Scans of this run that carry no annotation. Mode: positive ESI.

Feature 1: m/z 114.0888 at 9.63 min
114.089|1.00,97.068|0.11,96.077|0.05,86.060|0.05,81.062|0.05,79.058|0.10,79.053|0.05,72.082|0.05,71.094|0.05,71.082|0.05,70.067|0.05,69.075|0.05,68.053|0.05,68.048|0.05

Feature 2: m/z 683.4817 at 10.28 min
683.489|0.67,683.478|0.47,666.487|0.38,666.476|1.00,666.457|0.91,666.446|0.62,666.439|0.43,666.417|0.14,665.477|0.09

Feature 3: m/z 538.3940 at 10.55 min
538.394|1.00,538.388|0.69,536.737|0.09,521.127|0.22,505.099|0.26,505.093|0.13,283.042|0.13,281.056|0.13

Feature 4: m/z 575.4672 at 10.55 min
575.467|1.00,516.400|0.05,515.235|0.05,513.876|0.05,508.350|0.05,471.897|0.05,60.068|0.05,59.062|0.19

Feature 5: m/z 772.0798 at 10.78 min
772.087|0.64,772.076|1.00,761.598|0.82,761.586|1.00,761.571|0.53,760.588|0.53,760.573|0.47

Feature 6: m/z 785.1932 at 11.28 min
782.567|1.00,761.583|1.00,184.075|0.50

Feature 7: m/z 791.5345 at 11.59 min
791.544|0.48,791.536|0.76,791.524|1.00,729.193|0.05,716.899|0.05,401.217|0.05

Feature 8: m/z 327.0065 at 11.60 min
327.011|1.00,327.003|0.75,251.008|0.20,251.002|0.36,250.995|0.55,174.991|0.48,174.987|0.32,98.983|0.28

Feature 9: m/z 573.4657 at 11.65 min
573.469|0.93,573.462|1.00,556.420|0.07,529.934|0.07,59.060|0.22,58.889|0.04

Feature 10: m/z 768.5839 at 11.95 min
768.586|1.00,768.574|0.91,715.754|0.05,715.251|0.05,709.549|0.05,709.500|0.05,708.308|0.05,707.819|0.05,693.745|0.05,448.796|0.05,126.085|0.05

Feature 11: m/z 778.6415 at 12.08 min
778.647|0.67,778.635|0.55,720.605|0.50,720.594|0.46,720.582|1.00,720.567|0.46,720.552|0.42

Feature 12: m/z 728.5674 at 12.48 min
728.575|1.00,651.496|0.05,587.521|0.11,390.283|0.11,339.286|0.11,59.065|0.05

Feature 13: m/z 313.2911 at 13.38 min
313.291|1.00,303.191|0.05,296.268|0.17,269.035|0.11,268.961|0.11,264.239|0.11,239.092|0.11,205.082|0.11,57.075|0.05

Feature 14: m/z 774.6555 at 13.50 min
774.657|1.00,774.650|0.92,184.080|0.08,184.067|0.04

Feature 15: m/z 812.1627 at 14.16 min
812.171|0.95,812.155|1.00,810.657|0.31,810.645|0.37,809.652|0.37,788.667|0.42

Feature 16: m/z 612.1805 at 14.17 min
612.182|0.91,612.175|1.00,610.292|0.10,595.489|0.09,577.512|0.14,357.058|0.09

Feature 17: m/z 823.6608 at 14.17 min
823.671|0.80,823.663|0.85,823.650|1.00,811.651|0.20,811.631|0.15,810.677|0.25,810.661|0.20,810.633|0.15,809.668|0.20,809.656|0.20,809.636|0.40,809.628|0.15

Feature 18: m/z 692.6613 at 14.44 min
692.662|1.00,413.269|0.08,59.066|0.08

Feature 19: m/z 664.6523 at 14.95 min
664.660|1.00,664.653|0.69,664.645|0.65,646.683|0.30,646.665|0.43,646.655|0.57,646.647|0.52,646.640|0.65

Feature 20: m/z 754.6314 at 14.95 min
754.642|0.65,754.634|0.99,754.626|1.00,672.635|0.52,672.617|0.35,672.603|0.23

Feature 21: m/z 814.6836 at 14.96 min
814.694|0.82,814.682|0.68,814.674|1.00,797.661|0.04,672.632|0.04,519.448|0.04

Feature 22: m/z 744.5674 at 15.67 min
745.051|0.05,744.939|0.05,744.781|0.10,744.704|0.16,744.658|0.16,744.639|0.16,744.616|0.42,744.604|0.42,744.589|1.00,744.577|0.79,744.569|0.74,744.562|0.58,744.550|0.21,744.538|0.16,744.527|0.21,744.457|0.21,744.442|0.10

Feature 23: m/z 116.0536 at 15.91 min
74.098|1.00,72.083|0.07

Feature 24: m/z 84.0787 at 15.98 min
84.085|0.61,84.083|0.61,84.080|1.00,84.044|0.09,83.877|0.04

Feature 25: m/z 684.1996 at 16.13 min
684.199|1.00,684.192|0.72,682.058|0.11,429.092|0.17,429.086|0.17

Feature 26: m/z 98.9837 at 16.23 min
98.985|1.00,80.978|0.24,58.073|0.24,58.065|0.63,55.000|0.24,54.994|0.24,54.989|0.63,53.043|0.12

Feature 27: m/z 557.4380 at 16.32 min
557.927|0.16,557.917|0.22,557.907|0.16,557.874|0.11,557.844|0.11,557.510|0.11,557.474|0.22,557.464|0.39,557.447|0.66,557.440|0.72,557.434|1.00,557.427|0.61,557.420|0.84,557.407|0.45,557.394|0.16,557.317|0.22,557.257|0.11,557.227|0.16,557.150|0.16,557.073|0.11

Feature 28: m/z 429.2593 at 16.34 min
429.262|0.88,429.256|1.00,59.067|0.19

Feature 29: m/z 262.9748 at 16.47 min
262.976|1.00,132.137|0.21,104.996|0.21,104.991|0.32

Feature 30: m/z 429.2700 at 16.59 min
429.276|0.58,429.270|0.47,429.264|1.00,371.169|0.16,59.070|0.10

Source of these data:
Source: Homo sapiens
Preparation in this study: Plasma lipid extraction; UPLC (ACQUITY H-Class) coupled to TripleTOF 5600 mass spectrometer.
Study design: Plasma lipidomics of women with cervical intraepithelial neoplasia grades 1 and 2/3, cervical cancer, and healthy controls. The study asks how plasma lipids change along progression from normal to precancer to cancer.
Sample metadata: material: plasma
Dataset: Comparable plasma lipid changes in patients with high-grade cervical intraepithelial neoplasia and patients with cervical cancer
MassIVE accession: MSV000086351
